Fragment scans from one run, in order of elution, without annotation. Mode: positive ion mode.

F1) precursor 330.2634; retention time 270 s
294.2134(5)
277.2157(92)
266.2190(20)
259.2050(15)
248.2086(7)
241.1943(11)
189.1119(100)
179.1429(22)
175.1478(6)
171.1015(33)
163.1111(15)
161.1322(25)
153.0908(14)
151.1116(36)
149.1325(9)
147.1166(9)
145.1007(7)
143.1065(8)
135.1166(14)
135.0805(12)
133.1012(17)
125.0961(92)
123.1168(8)
121.1010(14)
119.0856(10)
109.1013(14)
107.0858(23)
105.0700(8)

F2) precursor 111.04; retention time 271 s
111.0918(14)
111.0806(100)
111.0555(5)
111.0438(32)

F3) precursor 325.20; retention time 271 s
325.1982(38)
307.1903(15)
289.1803(39)
261.1852(27)
237.1467(19)
223.1318(17)
215.1787(20)
193.1221(100)
191.1065(15)
179.1066(56)
173.1172(16)
163.1115(23)
155.1065(21)
151.0752(53)
149.0961(22)
147.1164(14)
145.1011(14)
137.0960(28)
135.1168(25)
133.1007(16)
131.0857(14)
125.0965(14)
123.0804(19)
121.1013(22)
119.0856(22)
109.1015(37)
107.0859(19)
107.0494(16)

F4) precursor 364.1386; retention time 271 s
181.0493(36)
149.0596(100)
105.0338(54)

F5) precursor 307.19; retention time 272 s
307.1878(100)
289.1797(95)
271.1685(36)
261.1848(30)
243.1736(33)
205.1224(14)
193.1214(19)
191.1066(24)
187.1482(15)
179.1066(25)
177.0908(14)
163.1113(28)
163.0754(16)
151.0754(22)
149.0963(15)
145.1013(16)
137.0960(14)
137.0594(18)
135.0805(25)
133.1012(14)
131.0857(15)
125.0960(30)
123.0805(14)
119.0856(14)
109.1012(21)
107.0857(22)
107.0494(16)
105.0702(18)

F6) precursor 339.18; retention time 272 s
339.1786(23)
303.2311(5)
303.1946(4)
293.2111(4)
275.2000(5)
223.1328(5)
211.0938(100)
205.1225(4)
169.0835(5)
151.1113(4)
149.0958(2)
133.1010(2)
125.0961(4)
121.1014(3)
109.1014(4)
109.0650(4)
107.0858(4)

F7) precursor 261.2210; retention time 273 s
261.2208(100)
243.2103(49)
233.2264(7)
191.1429(7)
187.1477(9)
177.1272(12)
175.1476(6)
173.1323(11)
163.1475(8)
163.1115(16)
161.1323(25)
159.1165(9)
151.1118(7)
149.1321(7)
149.0959(44)
149.0231(10)
147.1166(16)
145.1010(13)
137.0959(10)
135.1168(17)
133.1012(17)
131.0855(10)
123.1171(7)
121.1013(27)
119.0855(8)
109.1014(8)
107.0857(9)
105.0700(5)

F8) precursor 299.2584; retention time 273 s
263.2354(44)
263.2005(18)
245.2260(66)
217.1951(19)
189.1635(27)
189.1118(23)
179.1427(19)
175.1482(33)
165.1273(29)
163.1477(26)
161.1326(51)
151.1111(35)
149.1324(46)
147.1166(65)
141.1273(57)
137.0958(25)
135.1167(48)
133.1011(70)
125.0961(63)
123.1169(60)
121.1012(54)
119.0856(40)
111.1170(67)
111.0806(20)
109.1014(100)
107.0856(51)
107.0494(22)
105.0699(26)

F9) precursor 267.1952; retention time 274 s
267.1950(92)
249.1846(100)
249.1486(19)
225.1847(33)
221.1898(35)
209.1167(7)
203.1791(21)
189.1624(7)
181.1227(8)
165.1280(9)
161.1325(9)
161.0958(8)
151.1117(28)
147.1169(18)
141.0911(21)
137.0958(20)
135.1169(23)
133.1012(40)
123.1168(17)
123.0802(29)
121.1011(34)
119.0856(31)
113.0965(26)
111.0807(15)
109.1015(34)
109.0651(28)
107.0858(37)
105.0703(17)

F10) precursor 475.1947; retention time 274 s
415.1863(7)
355.1634(4)
193.0863(7)
163.0751(21)
149.0596(100)
149.0230(9)
125.0962(4)
117.0911(4)
105.0337(20)

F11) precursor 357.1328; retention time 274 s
275.2004(3)
191.0700(74)
149.0596(100)
147.0438(19)
137.0961(2)
133.1010(3)
125.0962(3)
123.0806(3)
121.1013(3)
119.0493(3)
109.1012(3)
105.0338(23)

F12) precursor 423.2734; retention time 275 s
423.2719(100)
393.2600(4)
387.2509(4)
271.1695(4)
263.1588(3)
249.1460(3)
235.1290(3)
219.1363(3)
209.1160(3)
193.1199(3)
165.0904(4)
163.1121(3)
151.1111(5)
149.0959(3)
149.0604(3)
133.1005(6)
127.1124(3)
125.0964(3)
123.0802(5)
119.0856(3)
113.0606(3)
111.0807(4)
109.1015(7)
109.0645(4)
107.0859(5)
105.0702(4)
103.0741(3)

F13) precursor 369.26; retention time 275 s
369.2612(6)
277.2157(5)
229.1428(6)
217.0468(100)
149.0595(38)
109.1014(7)
107.0857(3)
105.0337(13)

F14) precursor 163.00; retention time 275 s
139.9820(100)
116.9663(27)
105.0338(37)

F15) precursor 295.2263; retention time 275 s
295.2263(18)
277.2158(100)
259.2055(40)
249.2205(20)
241.1950(25)
231.2102(22)
225.0907(26)
179.1430(15)
175.1476(23)
165.1271(31)
163.1116(21)
161.1323(35)
151.1115(46)
149.1323(28)
147.1166(29)
145.1013(16)
137.0960(45)
135.1166(41)
133.1012(44)
125.0961(33)
123.1168(21)
123.0807(17)
121.1013(42)
119.0856(49)
111.0804(15)
109.1014(51)
107.0858(46)
105.0702(20)

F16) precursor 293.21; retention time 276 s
293.2100(100)
275.2002(95)
257.1893(26)
247.2052(26)
229.1946(23)
223.1324(33)
177.1272(25)
173.1321(20)
165.1271(20)
163.1114(61)
159.1166(25)
151.1116(65)
149.0960(70)
147.1167(30)
145.1009(38)
137.0959(56)
135.1167(22)
135.0802(18)
133.1011(38)
131.0854(27)
125.0960(26)
123.0805(19)
121.1012(37)
119.0856(38)
109.1013(34)
107.0858(44)
107.0493(25)
105.0701(33)

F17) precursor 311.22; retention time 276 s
311.2183(28)
293.2104(100)
275.2001(87)
265.2165(27)
257.1895(23)
247.2053(44)
229.1951(26)
223.2054(29)
165.1271(19)
163.1114(33)
155.1066(19)
151.1116(24)
149.0961(26)
147.1167(20)
147.0439(21)
145.1010(21)
135.1166(23)
133.1010(31)
131.0857(18)
127.1118(25)
125.0961(35)
123.0804(25)
121.1012(33)
119.0854(24)
113.0962(22)
109.1014(46)
107.0858(35)
107.0493(22)

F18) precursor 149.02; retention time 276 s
149.0233(48)
131.0490(2)
121.0285(13)
105.0338(100)

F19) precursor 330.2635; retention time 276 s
294.2770(14)
277.2157(100)
266.2188(14)
259.2056(21)
241.1948(16)
231.2103(15)
193.1221(18)
175.1479(15)
173.1172(50)
165.1275(15)
161.1323(24)
155.1065(60)
149.1323(22)
147.1167(32)
139.1116(22)
137.0960(35)
135.1168(31)
133.1012(34)
131.0854(14)
125.0961(40)
123.1169(32)
123.0803(14)
121.1013(44)
119.0857(53)
111.0807(27)
109.1014(100)
107.0858(48)
105.0702(22)

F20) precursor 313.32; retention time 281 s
313.3207(37)
295.2263(17)
277.2156(18)
268.2630(100)
259.2054(3)
165.1273(4)
151.1115(3)
135.1168(2)
133.1010(3)
125.0961(2)
121.1013(2)
119.0856(2)
109.1014(3)
107.0857(2)

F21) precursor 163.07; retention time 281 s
139.9820(100)
116.9663(27)
107.0857(2)
105.0337(46)

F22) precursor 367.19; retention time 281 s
293.2107(7)
275.1999(3)
237.0520(4)
198.9997(6)
180.9894(100)
162.9788(16)
152.9945(15)
134.9838(3)

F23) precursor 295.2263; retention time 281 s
295.2260(65)
277.2157(100)
259.2051(17)
249.2208(9)
241.1945(9)
231.2107(7)
207.1376(9)
179.1427(14)
175.1477(8)
171.1164(8)
165.1272(33)
163.1112(10)
161.1322(15)
151.1115(34)
149.1323(13)
149.0960(9)
147.1167(19)
137.0961(13)
135.1167(19)
133.1011(20)
125.0962(15)
123.1169(8)
121.1013(21)
119.0856(17)
113.0963(14)
109.1014(24)
107.0858(23)
105.0702(14)

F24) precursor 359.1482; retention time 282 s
277.2162(2)
179.0700(100)
163.0751(78)
125.0963(3)
121.0285(84)
105.0337(57)

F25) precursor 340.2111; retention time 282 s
323.1849(4)
305.1739(25)
287.1635(100)
281.1188(2)
277.1785(12)
269.1537(5)
259.1689(46)
241.1585(2)
221.1169(75)
219.1381(9)
207.1016(6)
203.1073(3)
195.1012(10)
193.1221(2)
179.1065(5)
179.0695(8)
171.1015(6)
165.0910(2)
153.0909(16)
135.0802(4)
125.0960(2)
109.1014(5)
107.0860(6)

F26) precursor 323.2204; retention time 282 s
323.2195(77)
305.2106(48)
287.1996(28)
287.1637(61)
277.2159(100)
259.2052(34)
259.1690(41)
221.1534(28)
221.1169(72)
207.1378(55)
195.1006(28)
179.1065(32)
179.0700(35)
167.1428(67)
153.0909(51)
151.0750(31)
147.0801(29)
137.0959(28)
137.0596(32)
135.1166(29)
133.1011(36)
125.0960(80)
121.1012(38)
119.0857(48)
111.0807(27)
109.1013(42)
109.0650(32)
107.0857(35)

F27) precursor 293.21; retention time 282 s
293.2100(100)
275.2004(49)
257.1897(15)
247.2055(22)
229.1940(11)
223.1325(15)
179.1425(16)
177.1273(17)
165.1271(21)
163.1113(28)
161.0958(9)
159.1167(18)
151.1116(85)
149.0960(33)
147.1166(16)
145.1013(19)
137.0959(14)
135.1170(10)
135.0804(14)
133.1008(14)
131.0854(13)
123.0805(21)
121.1014(19)
119.0858(17)
109.1015(20)
109.0649(11)
107.0858(21)
105.0702(16)

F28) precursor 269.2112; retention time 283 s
251.2004(41)
233.1900(31)
223.2050(26)
215.1790(48)
209.1897(19)
205.1944(39)
195.1010(19)
191.1792(25)
167.1059(22)
159.1165(18)
155.1068(16)
153.0913(15)
149.1321(34)
149.0959(27)
145.1008(18)
137.0963(18)
135.1167(60)
135.0806(21)
133.1013(23)
131.0852(23)
125.0961(28)
125.0596(17)
123.1168(44)
121.1013(100)
119.0856(21)
113.0598(46)
109.1014(44)
107.0858(48)

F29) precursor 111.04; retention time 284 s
102.9567(100)

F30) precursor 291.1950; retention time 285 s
291.1946(100)
273.1843(35)
255.1740(12)
245.1895(44)
207.1377(66)
193.1215(9)
191.1061(13)
189.1273(25)
179.1066(19)
173.0956(12)
171.1166(16)
165.0907(18)
163.1114(32)
149.0961(11)
147.1167(8)
147.0805(12)
145.1010(16)
137.0960(39)
135.0804(9)
131.0853(11)
125.0962(9)
123.0805(8)
121.1012(11)
119.0856(15)
109.1014(27)
107.0858(14)
107.0495(13)
105.0701(11)

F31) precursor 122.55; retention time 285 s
116.9663(100)
114.8403(16)
105.0707(19)
105.0337(24)
100.0247(41)

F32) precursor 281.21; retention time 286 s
281.2107(92)
263.2002(100)
245.1904(9)
235.2055(6)
217.1944(5)
217.1587(4)
207.1377(7)
175.1117(5)
165.1273(14)
163.1110(5)
161.1323(7)
151.1116(68)
149.0962(10)
147.1166(15)
145.1007(5)
139.1115(4)
137.0961(28)
135.1165(8)
135.0800(5)
133.1010(9)
127.1117(4)
125.0961(12)
121.1011(10)
119.0858(12)
109.1014(20)
107.0858(14)
107.0493(6)
105.0701(8)

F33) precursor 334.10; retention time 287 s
334.0955(3)
327.0531(4)
285.0641(4)
267.0535(17)
215.0224(7)
197.0119(25)
179.0013(8)
151.0650(12)
150.0629(19)
149.0596(100)
106.0371(4)
105.0338(93)

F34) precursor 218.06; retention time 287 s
215.0224(16)
197.0119(49)
179.0012(11)
106.0372(3)
105.0338(100)

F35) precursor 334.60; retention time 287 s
327.0530(4)
285.0640(3)
268.0569(3)
267.0534(17)
215.0222(7)
198.0151(3)
197.0118(27)
179.0012(8)
151.0649(10)
150.0628(24)
149.0595(99)
106.0370(11)
105.0337(100)

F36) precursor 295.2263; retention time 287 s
295.2263(71)
277.2156(52)
259.2061(9)
249.2208(8)
231.2105(14)
195.1372(5)
179.1428(100)
167.1430(5)
165.1273(19)
161.1326(12)
157.0859(5)
151.1117(18)
149.1328(9)
149.0960(5)
147.1167(22)
137.0960(6)
135.1165(10)
135.0803(9)
133.1010(25)
131.0856(6)
127.1118(23)
125.0962(8)
121.1013(18)
119.0857(14)
111.0807(12)
109.1014(24)
107.0858(20)
105.0701(17)

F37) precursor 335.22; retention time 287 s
335.2184(24)
328.0575(2)
285.0640(4)
269.0558(2)
268.0571(7)
267.0536(13)
216.0256(2)
215.0222(7)
198.0152(8)
197.0119(25)
180.0048(3)
179.0013(9)
152.0678(4)
151.0650(12)
150.0629(43)
149.0596(90)
107.0397(3)
106.0371(31)
105.0338(100)

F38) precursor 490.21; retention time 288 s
476.1092(7)
475.1057(80)
389.0891(4)
371.0795(31)
369.1936(3)
353.1989(3)
353.0690(3)
351.1838(4)
345.0639(5)
334.0956(74)
327.0524(4)
285.0644(4)
273.0773(6)
267.0536(14)
263.0927(2)
229.0746(3)
215.0234(3)
197.0121(9)
195.0489(3)
179.0011(2)
150.0628(3)
149.0596(100)
106.0373(3)
105.0338(88)

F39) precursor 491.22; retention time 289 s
491.2247(3)
476.1086(14)
475.1055(76)
389.0896(4)
372.0828(4)
371.0795(30)
353.0687(3)
345.0637(5)
334.0956(58)
327.0529(4)
285.0642(3)
273.0774(5)
267.0534(12)
215.0224(3)
197.0118(10)
179.0015(3)
150.0629(7)
149.0595(100)
106.0371(3)
105.0337(84)

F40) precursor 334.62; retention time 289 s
327.0533(4)
285.0638(3)
268.0569(2)
267.0534(16)
249.0425(2)
215.0224(5)
198.0150(2)
197.0118(24)
179.0012(14)
160.9903(2)
151.0648(8)
150.0629(20)
149.0595(99)
106.0370(11)
105.0337(100)

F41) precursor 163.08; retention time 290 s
145.0646(7)
139.9820(30)
117.0701(2)
116.9664(9)
107.0856(2)
105.0337(100)

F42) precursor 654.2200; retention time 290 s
340.1124(53)
339.1099(97)
338.1072(100)
337.1039(54)

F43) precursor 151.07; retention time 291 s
107.0396(100)
106.0371(58)
105.0338(69)

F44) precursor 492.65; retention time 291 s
479.1004(7)
478.1118(6)
477.1112(28)
476.1091(39)
475.1054(32)
375.0728(3)
373.0847(6)
372.0833(13)
371.0795(16)
345.0631(4)
336.0918(6)
335.0984(32)
334.0959(11)
327.0546(2)
285.0640(2)
274.0802(2)
268.0574(4)
267.0533(9)
215.0224(4)
198.0155(3)
197.0118(10)
179.0015(2)
151.0652(5)
150.0629(33)
149.0596(100)
107.0396(3)
106.0371(21)
105.0338(87)

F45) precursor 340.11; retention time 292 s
340.1126(100)
259.1690(41)
240.9807(1)
208.9895(2)
189.0904(1)
185.8827(1)
149.0594(10)
105.0338(12)

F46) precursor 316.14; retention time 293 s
150.0629(99)
149.0595(100)
106.0371(14)
105.0337(23)

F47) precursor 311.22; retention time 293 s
293.2103(100)
275.1999(69)
247.2054(28)
191.1429(14)
177.1270(20)
163.1112(16)
159.1163(18)
155.1064(74)
151.1113(40)
149.0962(16)
147.1168(13)
147.0434(16)
137.0960(51)
137.0601(17)
135.1170(17)
135.0804(14)
133.1011(39)
131.0854(20)
125.0959(14)
123.0803(21)
121.1013(24)
119.0855(38)
111.0806(19)
109.1014(45)
109.0648(16)
107.0857(24)
107.0496(18)
105.0701(14)

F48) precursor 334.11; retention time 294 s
327.0539(4)
285.0637(3)
267.0535(14)
249.0429(3)
215.0224(4)
197.0118(18)
179.0011(12)
160.9912(3)
151.0651(20)
150.0628(33)
149.0595(100)
106.0371(6)
105.0337(88)

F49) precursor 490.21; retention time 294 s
476.1092(5)
475.1627(3)
475.1053(70)
430.2114(4)
389.0922(2)
371.0791(28)
345.0613(4)
334.0953(80)
273.0768(4)
267.0531(12)
203.1069(2)
197.0114(10)
189.1113(3)
185.0955(5)
179.0014(3)
163.1101(3)
149.0596(100)
106.0378(2)
105.0337(86)
103.9597(2)

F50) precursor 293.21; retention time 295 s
293.2104(100)
275.2001(15)
257.1899(5)
247.2056(5)
223.1323(9)
187.1106(3)
177.1271(9)
165.1273(5)
163.1116(13)
161.0959(3)
159.1166(4)
151.1115(55)
149.0959(9)
149.0596(5)
147.1169(4)
145.1011(6)
137.0960(6)
135.1165(4)
135.0804(3)
133.1010(5)
131.0854(4)
125.0963(4)
123.0804(5)
121.1010(5)
119.0855(5)
109.1014(4)
107.0856(7)
105.0702(5)

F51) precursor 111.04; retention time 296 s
111.0807(100)
111.0442(29)

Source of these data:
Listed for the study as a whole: Homo sapiens, Felis catus
Instrument: qExactive
Study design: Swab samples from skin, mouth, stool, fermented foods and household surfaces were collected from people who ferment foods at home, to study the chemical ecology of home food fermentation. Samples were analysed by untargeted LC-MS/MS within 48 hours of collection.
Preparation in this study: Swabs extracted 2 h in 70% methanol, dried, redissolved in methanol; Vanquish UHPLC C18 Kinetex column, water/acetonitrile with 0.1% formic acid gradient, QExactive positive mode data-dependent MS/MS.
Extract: 70% methanol swab extract
Method: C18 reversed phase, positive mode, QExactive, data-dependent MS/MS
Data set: Fermentation Festival Samples GNPS
Accession: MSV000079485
